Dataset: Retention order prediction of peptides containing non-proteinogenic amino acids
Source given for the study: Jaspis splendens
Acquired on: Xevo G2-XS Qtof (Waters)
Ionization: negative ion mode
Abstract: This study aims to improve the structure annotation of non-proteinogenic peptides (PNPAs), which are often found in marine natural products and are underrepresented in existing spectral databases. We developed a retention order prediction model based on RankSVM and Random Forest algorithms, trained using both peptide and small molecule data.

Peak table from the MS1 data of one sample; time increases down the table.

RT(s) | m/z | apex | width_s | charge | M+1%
180 | 519.081 | 3.6e2 | 1 | - | -
180 | 1025.362 | 3.3e2 | 1 | - | -
181 | 419.090 | 3.8e2 | 1 | 1 | 44
181 | 428.118 | 3.3e2 | 1 | - | -
181 | 474.082 | 4.4e2 | 2 | 1 | 33
181 | 355.119 | 3.5e2 | 1 | - | -
181 | 169.015 | 3.6e2 | 2 | - | -
181 | 803.171 | 3.3e2 | 1 | - | -
181 | 178.982 | 6.6e2 | 1 | - | -
181 | 145.930 | 3.8e2 | 3 | - | -
181 | 776.214 | 2.7e2 | 1 | - | -
181 | 1093.387 | 2.6e2 | 1 | - | -
181 | 579.147 | 4.1e2 | 1 | - | -
181 | 792.225 | 4.0e2 | 1 | - | -
181 | 345.155 | 2.9e2 | 1 | - | -
181 | 417.117 | 2.9e2 | 1 | - | -
181 | 101.943 | 3.0e2 | 1 | - | -
181 | 792.216 | 4.6e2 | 2 | 1 | 78
181 | 162.983 | 2.9e2 | 1 | - | -
181 | 235.933 | 2.7e2 | 1 | - | -
181 | 1040.423 | 3.0e2 | 2 | - | -
182 | 355.097 | 3.8e2 | 1 | - | -
182 | 1097.351 | 3.4e2 | 1 | 1 | 36
182 | 419.099 | 3.1e2 | 1 | - | -
182 | 732.201 | 3.8e2 | 1 | 1 | 59
182 | 804.253 | 3.6e2 | 2 | - | -
182 | 312.122 | 4.1e2 | 2 | - | -
182 | 794.228 | 2.6e2 | 2 | - | -
182 | 1092.370 | 3.7e2 | 1 | - | -
182 | 1096.367 | 3.4e2 | 1 | - | -
182 | 966.311 | 3.5e2 | 1 | - | -
182 | 732.222 | 2.6e2 | 1 | - | -
182 | 1027.398 | 5.7e2 | 1 | - | -
182 | 1025.428 | 3.4e2 | 1 | - | -
182 | 1051.332 | 2.8e2 | 1 | - | -
182 | 760.215 | 2.7e2 | 1 | - | -
182 | 716.243 | 3.8e2 | 1 | - | -
182 | 474.100 | 4.7e2 | 1 | - | -
182 | 1041.400 | 4.4e2 | 1 | - | -
182 | 967.289 | 3.3e2 | 1 | - | -
182 | 519.105 | 2.6e2 | 1 | - | -
182 | 134.991 | 3.2e2 | 1 | - | -
183 | 722.157 | 5.9e2 | 2 | - | -
183 | 330.128 | 5.5e2 | 2 | - | -
183 | 758.247 | 3.3e2 | 1 | - | -
183 | 360.153 | 3.2e2 | 1 | - | -
183 | 255.055 | 3.0e2 | 2 | - | -
183 | 767.213 | 2.6e2 | 1 | - | -
183 | 358.135 | 5.7e2 | 2 | 1 | 21
183 | 343.140 | 4.4e2 | 1 | - | -
183 | 577.081 | 3.4e2 | 1 | - | -
183 | 1051.309 | 3.0e2 | 1 | - | -
183 | 365.096 | 2.8e2 | 1 | - | -
183 | 732.194 | 6.9e2 | 1 | - | -
183 | 388.042 | 6.7e2 | 3 | - | -
183 | 1040.370 | 6.2e2 | 2 | 1 | 74
183 | 966.290 | 4.4e2 | 2 | - | -
183 | 519.086 | 3.8e2 | 1 | - | -
183 | 1042.406 | 3.6e2 | 2 | - | -
183 | 747.182 | 3.2e2 | 1 | 1 | 55
183 | 233.083 | 3.0e2 | 1 | - | -
183 | 321.059 | 3.5e2 | 1 | - | -
183 | 759.223 | 3.5e2 | 1 | - | -
183 | 747.172 | 2.6e2 | 1 | - | -
183 | 757.243 | 6.1e2 | 2 | - | -
183 | 705.218 | 6.0e2 | 3 | 1 | 51
183 | 474.089 | 5.6e2 | 2 | - | -
183 | 315.077 | 5.0e2 | 1 | - | -
183 | 247.064 | 4.1e2 | 1 | - | -
183 | 101.940 | 3.8e2 | 1 | - | -
183 | 344.142 | 4.0e2 | 1 | - | -
183 | 1027.370 | 4.0e2 | 1 | - | -
183 | 459.147 | 3.0e2 | 1 | 1 | 42
183 | 1027.387 | 4.9e2 | 1 | - | -
183 | 167.072 | 3.9e2 | 2 | - | -
183 | 577.113 | 2.8e2 | 1 | - | -
183 | 670.236 | 6.6e2 | 1 | - | -
183 | 1040.408 | 5.3e2 | 1 | - | -
183 | 705.245 | 2.7e2 | 1 | - | -
183 | 707.221 | 2.7e2 | 1 | - | -
183 | 775.185 | 4.8e2 | 3 | - | -
184 | 507.181 | 5.5e2 | 3 | - | -
184 | 705.204 | 4.9e2 | 1 | - | -
184 | 330.141 | 2.6e2 | 1 | - | -
184 | 1026.418 | 3.8e2 | 1 | - | -
184 | 312.125 | 3.2e2 | 2 | - | -
184 | 210.956 | 3.2e2 | 1 | - | -
184 | 344.158 | 3.2e2 | 1 | - | -
184 | 579.129 | 3.7e2 | 1 | - | -
184 | 375.128 | 2.7e2 | 1 | - | -
184 | 178.979 | 7.3e2 | 3 | - | -
184 | 342.130 | 4.6e2 | 1 | - | -
184 | 787.195 | 3.3e2 | 1 | - | -
184 | 388.077 | 6.7e2 | 2 | - | -
184 | 342.138 | 5.2e2 | 1 | 1 | 32
184 | 507.196 | 6.0e2 | 1 | - | -
184 | 803.265 | 4.2e2 | 1 | - | -
184 | 145.930 | 4.0e2 | 1 | - | -
184 | 327.112 | 2.7e2 | 1 | - | -
184 | 670.271 | 2.6e2 | 1 | - | -
184 | 1026.345 | 2.6e2 | 1 | - | -
184 | 378.070 | 3.2e2 | 1 | - | -
184 | 1025.371 | 3.1e2 | 1 | - | -
185 | 313.092 | 3.9e2 | 3 | - | -
185 | 759.191 | 3.7e2 | 1 | - | -
185 | 365.103 | 2.7e2 | 0 | - | -
185 | 329.120 | 6.4e2 | 1 | - | -
185 | 759.220 | 6.0e2 | 1 | - | -
185 | 206.972 | 6.4e2 | 2 | - | -
185 | 507.189 | 3.7e2 | 1 | - | -
186 | 776.197 | 4.3e2 | 1 | - | -
186 | 777.207 | 3.2e2 | 1 | - | -
186 | 302.978 | 2.6e2 | 1 | - | -
186 | 385.136 | 6.0e2 | 1 | - | -
186 | 776.185 | 4.5e2 | 1 | - | -
187 | 357.137 | 3.7e2 | 1 | - | -
187 | 386.132 | 3.1e2 | 1 | - | -
187 | 530.038 | 2.6e2 | 1 | - | -
187 | 759.226 | 2.9e2 | 2 | - | -
187 | 776.209 | 5.3e2 | 3 | - | -
187 | 386.115 | 5.2e2 | 3 | - | -
189 | 803.236 | 4.6e2 | 2 | - | -
189 | 625.141 | 3.6e2 | 3 | - | -
189 | 833.216 | 7.3e2 | 3 | - | -
189 | 625.167 | 3.1e2 | 2 | - | -
189 | 804.227 | 2.8e2 | 1 | - | -
190 | 384.139 | 6.9e2 | 2 | - | -
190 | 209.049 | 6.3e2 | 1 | - | -
190 | 402.144 | 2.7e2 | 2 | - | -
190 | 290.073 | 4.6e2 | 1 | - | -
190 | 361.116 | 3.0e2 | 1 | - | -
190 | 385.128 | 2.6e2 | 0 | - | -
190 | 361.094 | 6.4e2 | 2 | - | -
190 | 116.928 | 3.0e2 | 1 | - | -
190 | 388.085 | 3.1e2 | 1 | - | -
190 | 759.192 | 3.9e2 | 1 | - | -
191 | 388.075 | 4.5e2 | 2 | - | -
191 | 775.197 | 2.7e2 | 1 | - | -
191 | 457.157 | 2.8e2 | 1 | - | -
192 | 241.042 | 2.7e2 | 1 | - | -
192 | 383.131 | 5.2e2 | 1 | - | -
192 | 241.039 | 3.0e2 | 1 | - | -
192 | 759.219 | 2.8e2 | 1 | - | -
192 | 116.928 | 3.0e2 | 1 | - | -
193 | 345.081 | 3.0e2 | 1 | - | -
193 | 241.035 | 3.7e2 | 1 | - | -
193 | 596.184 | 2.8e2 | 1 | - | -
193 | 145.934 | 2.6e2 | 1 | - | -
193 | 325.093 | 5.5e2 | 1 | - | -
193 | 578.131 | 3.0e2 | 0 | - | -
193 | 457.164 | 2.9e2 | 1 | - | -
194 | 595.170 | 4.8e2 | 3 | 1 | 43
194 | 206.992 | 5.4e2 | 1 | - | -
194 | 775.205 | 2.7e2 | 1 | - | -
194 | 241.038 | 2.8e2 | 1 | - | -
194 | 299.050 | 3.0e2 | 1 | - | -
194 | 579.136 | 2.8e2 | 1 | - | -
194 | 575.128 | 4.1e2 | 1 | - | -
195 | 595.181 | 4.1e2 | 1 | - | -
195 | 759.196 | 3.1e2 | 1 | - | -
195 | 578.173 | 3.9e2 | 1 | - | -
195 | 591.115 | 4.0e2 | 1 | 1 | 45
195 | 579.147 | 2.7e2 | 1 | - | -
196 | 591.123 | 5.4e2 | 1 | - | -
196 | 145.929 | 2.8e2 | 2 | - | -
196 | 388.074 | 4.6e2 | 1 | 1 | 21
196 | 579.150 | 2.9e2 | 1 | - | -
196 | 575.127 | 7.0e2 | 1 | - | -
197 | 388.077 | 4.4e2 | 1 | - | -
197 | 575.109 | 4.3e2 | 2 | - | -
197 | 591.114 | 5.4e2 | 1 | - | -
198 | 145.932 | 2.7e2 | 1 | - | -
198 | 302.985 | 3.4e2 | 1 | - | -
199 | 101.945 | 2.8e2 | 1 | - | -
199 | 429.985 | 3.2e2 | 1 | - | -
199 | 116.930 | 2.8e2 | 1 | - | -
199 | 591.117 | 2.7e2 | 1 | - | -
199 | 145.935 | 2.7e2 | 1 | - | -
200 | 363.148 | 4.1e2 | 1 | - | -
200 | 611.105 | 3.8e2 | 1 | - | -
200 | 225.037 | 3.4e2 | 1 | - | -
200 | 621.133 | 3.0e2 | 1 | 1 | 33
200 | 673.091 | 3.4e2 | 1 | - | -
200 | 862.197 | 5.3e2 | 1 | - | -
200 | 225.045 | 2.8e2 | 1 | - | -
200 | 194.024 | 3.7e2 | 1 | - | -
200 | 241.069 | 3.5e2 | 2 | - | -
200 | 693.070 | 3.3e2 | 1 | - | -
200 | 181.055 | 5.3e2 | 1 | - | -
200 | 720.054 | 3.5e2 | 1 | - | -
201 | 526.210 | 4.4e2 | 1 | - | -
201 | 673.111 | 3.0e2 | 1 | - | -
201 | 621.131 | 3.1e2 | 1 | - | -
201 | 429.988 | 4.9e2 | 1 | - | -
201 | 150.034 | 3.3e2 | 0 | - | -
201 | 166.029 | 2.9e2 | 1 | - | -
201 | 177.020 | 4.7e2 | 1 | - | -
201 | 253.027 | 3.3e2 | 1 | - | -
201 | 758.204 | 4.7e2 | 1 | - | -
201 | 862.200 | 3.2e2 | 1 | - | -
201 | 760.207 | 2.8e2 | 1 | - | -
201 | 313.139 | 3.3e2 | 1 | - | -
201 | 150.031 | 3.0e2 | 1 | - | -
201 | 363.156 | 2.8e2 | 1 | - | -
201 | 181.052 | 5.2e2 | 3 | - | -
201 | 225.045 | 2.9e2 | 1 | - | -
201 | 511.128 | 2.9e2 | 1 | - | -
202 | 755.168 | 4.4e2 | 2 | - | -
202 | 443.065 | 5.6e2 | 1 | - | -
202 | 225.040 | 2.8e2 | 1 | - | -
202 | 756.184 | 4.3e2 | 1 | - | -
202 | 485.113 | 2.7e2 | 1 | - | -
202 | 758.174 | 5.1e2 | 1 | - | -
203 | 759.196 | 5.4e2 | 4 | - | -
203 | 443.075 | 3.2e2 | 1 | - | -
203 | 576.112 | 5.7e2 | 1 | - | -
203 | 291.054 | 3.8e2 | 1 | - | -
203 | 578.145 | 3.7e2 | 1 | - | -
203 | 209.042 | 4.1e2 | 1 | - | -
203 | 291.058 | 3.5e2 | 1 | - | -
204 | 758.188 | 6.1e2 | 1 | - | -
204 | 575.133 | 7.1e2 | 1 | - | -
204 | 577.146 | 7.0e2 | 2 | - | -
204 | 759.208 | 4.5e2 | 1 | - | -
204 | 575.121 | 5.7e2 | 1 | - | -
204 | 578.145 | 3.9e2 | 2 | - | -
204 | 145.931 | 3.1e2 | 1 | - | -
205 | 555.219 | 3.6e2 | 0 | - | -
205 | 116.928 | 2.8e2 | 1 | - | -
205 | 757.198 | 4.2e2 | 1 | - | -
206 | 255.057 | 4.6e2 | 1 | - | -
207 | 413.145 | 4.1e2 | 1 | - | -
208 | 413.941 | 4.2e2 | 1 | - | -
208 | 116.932 | 2.8e2 | 1 | - | -
208 | 255.050 | 6.0e2 | 1 | - | -
208 | 593.129 | 2.7e2 | 1 | - | -
208 | 833.213 | 2.7e2 | 1 | - | -
208 | 291.088 | 6.8e2 | 1 | - | -
208 | 787.208 | 7.3e2 | 1 | 1 | 63
208 | 1077.281 | 3.0e2 | 1 | - | -
209 | 678.068 | 2.6e2 | 1 | - | -
209 | 305.073 | 5.0e2 | 1 | - | -
209 | 325.042 | 3.7e2 | 1 | - | -
209 | 165.014 | 3.3e2 | 1 | - | -
209 | 201.058 | 5.8e2 | 1 | - | -
209 | 833.195 | 3.0e2 | 1 | - | -
209 | 305.064 | 6.9e2 | 1 | - | -
209 | 165.022 | 5.4e2 | 1 | - | -
209 | 205.052 | 4.5e2 | 1 | - | -
209 | 869.232 | 2.9e2 | 1 | 1 | 56
209 | 325.049 | 5.5e2 | 2 | - | -
209 | 291.101 | 4.1e2 | 1 | - | -
209 | 630.067 | 3.1e2 | 1 | - | -
209 | 635.067 | 2.9e2 | 1 | - | -
209 | 307.097 | 5.5e2 | 2 | - | -
209 | 575.133 | 5.5e2 | 1 | - | -
209 | 433.998 | 4.9e2 | 1 | - | -
209 | 920.138 | 4.7e2 | 1 | - | -
209 | 292.087 | 3.7e2 | 1 | - | -
209 | 285.036 | 2.8e2 | 1 | - | -
209 | 425.058 | 4.5e2 | 1 | - | -
209 | 269.042 | 3.2e2 | 1 | - | -
209 | 631.059 | 2.9e2 | 2 | - | -
209 | 388.036 | 2.7e2 | 1 | - | -
210 | 285.044 | 5.1e2 | 1 | - | -
210 | 179.032 | 3.6e2 | 1 | - | -
210 | 219.067 | 3.3e2 | 1 | - | -
210 | 343.108 | 6.6e2 | 2 | - | -
210 | 388.997 | 6.3e2 | 4 | - | -
210 | 593.132 | 6.9e2 | 1 | 1 | 18
210 | 304.057 | 5.4e2 | 2 | - | -
210 | 920.119 | 4.4e2 | 0 | - | -
210 | 305.069 | 7.1e2 | 1 | - | -
210 | 201.054 | 4.7e2 | 1 | - | -
210 | 96.960 | 4.5e2 | 1 | - | -
210 | 151.039 | 4.3e2 | 1 | - | -
210 | 177.018 | 4.2e2 | 1 | - | -
210 | 630.075 | 2.8e2 | 1 | - | -
210 | 292.078 | 2.8e2 | 1 | - | -
210 | 829.301 | 2.6e2 | 1 | - | -
210 | 869.239 | 2.9e2 | 1 | - | -
210 | 165.027 | 2.8e2 | 1 | - | -
210 | 116.928 | 3.4e2 | 5 | - | -
210 | 922.119 | 3.4e2 | 1 | - | -
210 | 308.087 | 3.0e2 | 1 | - | -
210 | 575.129 | 3.6e2 | 2 | - | -
210 | 478.105 | 3.3e2 | 1 | - | -
210 | 634.075 | 3.2e2 | 1 | - | -
210 | 920.152 | 3.1e2 | 1 | - | -
210 | 305.074 | 3.0e2 | 2 | - | -
210 | 161.019 | 2.6e2 | 1 | - | -
211 | 581.163 | 6.8e2 | 1 | - | -
211 | 678.083 | 3.6e2 | 1 | - | -
211 | 923.137 | 2.8e2 | 3 | - | -
211 | 201.058 | 4.4e2 | 1 | - | -
211 | 285.048 | 4.3e2 | 2 | - | -
211 | 301.039 | 3.0e2 | 1 | - | -
211 | 575.114 | 3.0e2 | 1 | - | -
211 | 578.131 | 4.8e2 | 1 | - | -
211 | 177.015 | 3.1e2 | 1 | - | -
211 | 151.006 | 2.8e2 | 1 | - | -
211 | 922.158 | 5.0e2 | 1 | - | -
211 | 292.083 | 3.0e2 | 1 | - | -
211 | 759.192 | 2.8e2 | 1 | - | -
211 | 387.994 | 2.7e2 | 1 | - | -
211 | 477.106 | 7.2e2 | 2 | - | -
211 | 477.124 | 2.8e2 | 1 | - | -
211 | 153.022 | 2.6e2 | 0 | - | -
211 | 219.066 | 3.0e2 | 1 | - | -
212 | 177.018 | 3.7e2 | 1 | - | -
212 | 125.023 | 3.4e2 | 1 | - | -
212 | 389.022 | 2.9e2 | 1 | - | -
212 | 433.990 | 3.6e2 | 2 | - | -
212 | 151.003 | 2.6e2 | 1 | - | -
212 | 291.075 | 6.3e2 | 1 | - | -
212 | 259.073 | 4.0e2 | 0 | - | -
212 | 477.115 | 2.9e2 | 1 | - | -
212 | 388.999 | 4.4e2 | 1 | - | -
213 | 245.083 | 4.4e2 | 1 | - | -
213 | 399.131 | 5.5e2 | 1 | - | -
213 | 759.205 | 2.6e2 | 1 | - | -
213 | 422.071 | 5.8e2 | 1 | - | -
213 | 625.147 | 2.7e2 | 1 | - | -
213 | 788.207 | 3.9e2 | 2 | - | -
213 | 833.226 | 3.9e2 | 1 | - | -
213 | 153.017 | 3.3e2 | 2 | - | -
214 | 290.070 | 4.7e2 | 1 | - | -
214 | 399.128 | 3.1e2 | 1 | - | -
214 | 833.194 | 3.0e2 | 2 | - | -
214 | 290.081 | 5.4e2 | 1 | - | -
214 | 788.196 | 4.6e2 | 1 | - | -
214 | 287.053 | 3.9e2 | 1 | - | -
214 | 585.235 | 3.3e2 | 1 | - | -
215 | 226.011 | 3.7e2 | 1 | - | -
215 | 585.212 | 2.7e2 | 1 | - | -
215 | 333.911 | 2.6e2 | 1 | - | -
215 | 305.068 | 5.3e2 | 2 | - | -
215 | 530.164 | 5.3e2 | 2 | 1 | 27
215 | 179.004 | 3.4e2 | 1 | - | -
215 | 539.951 | 3.3e2 | 1 | - | -
215 | 762.241 | 2.7e2 | 1 | - | -
215 | 761.251 | 7.0e2 | 2 | 1 | 33
216 | 709.192 | 4.2e2 | 2 | 1 | 33
216 | 233.060 | 4.1e2 | 1 | - | -
216 | 190.999 | 3.5e2 | 2 | - | -
216 | 377.092 | 3.1e2 | 1 | - | -
216 | 757.215 | 4.1e2 | 0 | 1 | 54
216 | 539.960 | 2.8e2 | 1 | - | -
216 | 761.222 | 7.4e2 | 2 | - | -
216 | 226.011 | 5.4e2 | 1 | - | -
216 | 333.901 | 2.6e2 | 1 | - | -
216 | 331.908 | 3.6e2 | 2 | - | -
216 | 709.177 | 2.9e2 | 1 | - | -
216 | 177.034 | 2.7e2 | 1 | - | -
216 | 305.078 | 3.7e2 | 1 | - | -
216 | 526.135 | 5.7e2 | 1 | 1 | 25
217 | 179.000 | 2.6e2 | 1 | - | -
217 | 101.940 | 2.7e2 | 1 | - | -
217 | 477.107 | 5.2e2 | 2 | - | -
217 | 290.080 | 3.1e2 | 1 | - | -
217 | 233.074 | 5.6e2 | 1 | - | -
218 | 191.012 | 5.1e2 | 0 | - | -
218 | 507.203 | 2.9e2 | 1 | - | -
218 | 683.254 | 3.0e2 | 2 | 1 | 48
218 | 282.142 | 4.0e2 | 2 | - | -
219 | 237.162 | 2.6e2 | 1 | - | -
220 | 321.942 | 3.8e2 | 2 | - | -
220 | 163.006 | 2.6e2 | 3 | - | -
220 | 192.011 | 2.8e2 | 2 | - | -
220 | 303.883 | 2.7e2 | 3 | - | -
220 | 121.027 | 2.6e2 | 3 | - | -
221 | 684.917 | 3.4e2 | 1 | - | -
221 | 301.890 | 4.6e2 | 3 | - | -
221 | 419.964 | 5.3e2 | 1 | - | -
221 | 231.080 | 4.7e2 | 1 | - | -
221 | 675.881 | 3.9e2 | 1 | - | -
221 | 480.929 | 2.7e2 | 1 | - | -
221 | 301.882 | 5.2e2 | 3 | - | -
221 | 422.942 | 4.8e2 | 1 | - | -
221 | 813.925 | 3.5e2 | 1 | 1 | 80
221 | 482.931 | 2.9e2 | 2 | - | -
221 | 818.943 | 2.7e2 | 1 | - | -
221 | 193.014 | 7.2e2 | 2 | - | -
221 | 133.024 | 5.0e2 | 2 | - | -
221 | 163.002 | 4.0e2 | 0 | - | -
222 | 406.973 | 6.1e2 | 2 | - | -
222 | 190.012 | 3.9e2 | 1 | - | -
222 | 410.967 | 3.5e2 | 1 | - | -
222 | 423.947 | 2.8e2 | 2 | - | -
222 | 818.930 | 2.7e2 | 0 | - | -
222 | 555.132 | 2.6e2 | 1 | - | -
222 | 268.912 | 4.7e2 | 1 | - | -
222 | 452.955 | 3.6e2 | 2 | - | -
222 | 684.901 | 3.2e2 | 1 | - | -
222 | 816.955 | 5.9e2 | 1 | - | -
222 | 479.932 | 3.2e2 | 1 | - | -
222 | 442.921 | 4.8e2 | 1 | - | -
222 | 598.963 | 3.1e2 | 2 | - | -
222 | 442.934 | 3.9e2 | 1 | - | -
222 | 133.038 | 4.2e2 | 1 | - | -
